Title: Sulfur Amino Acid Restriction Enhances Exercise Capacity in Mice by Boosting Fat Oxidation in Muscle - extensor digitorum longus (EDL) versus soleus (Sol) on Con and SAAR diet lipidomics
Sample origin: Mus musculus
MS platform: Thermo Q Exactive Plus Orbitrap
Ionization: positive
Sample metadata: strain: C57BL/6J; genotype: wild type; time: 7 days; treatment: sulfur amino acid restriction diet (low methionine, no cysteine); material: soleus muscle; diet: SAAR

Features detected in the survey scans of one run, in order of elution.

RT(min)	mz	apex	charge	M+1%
13.24	411.382	8.1e5	1	27
13.24	386.340	5.8e5	1	31
13.24	767.675	5.8e5	1	57
13.24	830.732	4.5e5	1	57
13.26	447.346	1.3e6	1	29
13.26	618.511	6.8e5	1	40
13.26	781.691	6.3e5	-	-
13.26	383.351	5.2e5	-	-
13.26	630.511	5.0e5	1	41
13.26	744.493	4.8e5	1	32
13.26	491.481	4.1e5	1	37
13.26	578.375	3.8e5	1	28
13.26	508.508	3.7e5	-	-
13.26	428.408	3.2e5	1	30
13.31	894.598	4.6e5	1	68
13.31	766.534	4.4e5	-	-
13.31	609.591	3.9e5	-	-
13.33	900.549	1.2e6	1	62
13.36	679.447	2.7e6	1	38
13.36	802.534	2.4e6	1	48
13.36	834.598	1.3e6	1	61
13.36	814.534	1.2e6	1	53
13.36	783.561	1.2e6	-	-
13.36	866.588	9.6e5	1	56
13.36	784.487	6.8e5	1	51
13.36	814.557	4.4e5	1	43
13.36	812.557	4.0e5	1	51
13.38	876.548	9.1e5	1	47
13.38	381.335	3.5e5	-	-
13.40	768.552	2.3e6	1	53
13.40	714.505	1.7e6	1	41
13.43	519.512	8.9e5	1	35
13.43	831.327	8.8e5	1	52
13.43	842.060	4.2e5	2	71
13.45	831.341	7.3e5	1	50
13.45	888.621	6.2e5	1	54
13.45	868.524	5.6e5	1	58
13.47	764.556	8.1e5	1	58
13.47	829.802	7.6e5	1	50
13.47	591.570	3.9e5	1	39
13.50	491.408	1.1e6	1	51
13.50	608.596	6.5e5	1	51
13.50	716.559	3.1e5	1	64
13.52	521.528	2.2e6	1	34
13.52	647.421	1.9e6	1	48
13.52	416.387	7.7e5	1	28
13.52	524.372	5.4e5	1	41
13.52	564.428	3.8e5	1	49
13.54	790.557	1.0e6	1	50
13.54	664.490	4.5e5	1	33
13.54	733.191	4.4e5	-	-
13.54	779.664	3.3e5	-	-
13.57	824.541	3.9e5	-	-
13.59	649.400	6.4e5	1	46
13.59	731.919	4.8e5	1	45
13.59	733.181	4.1e5	1	46
13.59	489.440	3.9e5	1	41
13.59	605.549	3.0e5	1	36
13.61	738.504	1.3e6	1	43
13.61	840.549	9.5e5	1	47
13.61	750.505	8.0e5	1	53
13.61	800.722	7.2e5	-	-
13.61	412.317	6.9e5	1	33
13.61	790.605	5.1e5	1	45
13.61	700.571	4.8e5	-	-
13.61	816.551	4.7e5	-	-
13.61	739.572	3.8e5	1	42
13.61	775.711	3.6e5	-	-
13.61	411.382	3.4e5	-	-
13.61	555.888	3.2e5	-	-
13.61	342.336	3.1e5	-	-
13.64	812.521	3.0e6	1	59
13.64	445.366	1.7e6	1	29
13.64	707.605	1.5e6	1	53
13.64	788.722	1.2e6	1	55
13.64	770.510	1.1e6	1	44
13.64	699.638	9.1e5	1	35
13.64	720.496	9.0e5	1	45
13.64	786.744	6.1e5	-	-
13.66	654.258	2.4e6	1	29
13.66	723.600	2.3e6	1	52
13.66	772.728	1.4e6	1	61
13.66	790.572	9.0e5	1	45
13.66	759.670	7.0e5	1	57
13.66	743.675	6.2e5	1	40
13.66	413.265	6.0e5	1	41
13.66	642.316	5.7e5	-	-
13.66	802.738	5.4e5	1	65
13.66	746.675	4.1e5	1	52
13.66	553.389	4.0e5	1	34
13.66	425.376	3.8e5	1	34
13.66	437.434	3.6e5	1	24
13.66	288.289	3.3e5	-	-
13.68	822.599	1.9e6	1	61
13.68	649.302	1.5e6	1	26
13.68	774.707	7.6e5	-	-
13.68	784.727	7.3e5	-	-
13.68	762.599	6.8e5	1	45
13.68	704.627	6.6e5	-	-
13.68	730.682	6.1e5	-	-
